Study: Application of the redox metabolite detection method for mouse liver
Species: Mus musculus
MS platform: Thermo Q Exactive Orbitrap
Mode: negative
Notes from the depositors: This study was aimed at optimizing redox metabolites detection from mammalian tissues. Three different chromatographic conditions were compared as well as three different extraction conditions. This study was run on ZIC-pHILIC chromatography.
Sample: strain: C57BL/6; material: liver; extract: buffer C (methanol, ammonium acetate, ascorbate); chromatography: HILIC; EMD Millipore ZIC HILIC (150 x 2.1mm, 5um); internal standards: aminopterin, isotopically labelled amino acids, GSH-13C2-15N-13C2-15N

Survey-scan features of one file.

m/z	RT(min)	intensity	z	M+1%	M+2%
184.961	6.09	2.9e4	-	-	-
241.145	6.09	2.9e4	-	-	-
175.013	6.09	2.7e4	-	-	-
150.040	6.09	2.6e4	-	-	-
180.989	6.09	2.6e4	-	-	-
373.022	6.09	2.3e4	-	-	-
442.093	6.09	2.2e4	-	-	-
173.540	6.11	8.8e4	2	27	-
194.082	6.11	4.2e4	-	-	-
112.012	6.11	4.2e4	-	-	-
237.008	6.11	3.2e4	-	-	-
195.051	6.11	2.7e4	-	-	-
320.162	6.13	2.5e4	-	-	-
394.965	6.14	1.3e5	-	-	-
495.119	6.14	8.5e4	-	-	-
182.964	6.14	7.6e4	-	-	-
154.058	6.14	5.6e4	-	-	-
369.008	6.14	4.8e4	-	-	-
170.028	6.14	4.6e4	-	-	-
185.118	6.14	3.8e4	-	-	-
199.134	6.14	3.4e4	-	-	-
72.993	6.14	3.3e4	-	-	-
116.934	6.14	2.8e4	-	-	-
217.083	6.14	2.2e4	-	-	-
145.062	6.16	6.0e4	-	-	-
189.077	6.16	3.6e4	-	-	-
213.143	6.16	2.8e4	-	-	-
141.019	6.16	2.5e4	-	-	-
157.051	6.16	2.2e4	-	-	-
365.037	6.19	1.5e5	-	-	-
83.014	6.19	1.4e5	-	-	-
225.065	6.19	9.7e4	1	20	-
144.030	6.19	7.6e4	-	-	-
322.061	6.19	4.1e4	-	-	-
159.078	6.19	4.0e4	-	-	-
125.072	6.19	3.7e4	-	-	-
125.061	6.19	3.0e4	-	-	-
100.040	6.19	2.9e4	-	-	-
188.069	6.19	2.8e4	-	-	-
103.004	6.19	2.8e4	-	-	-
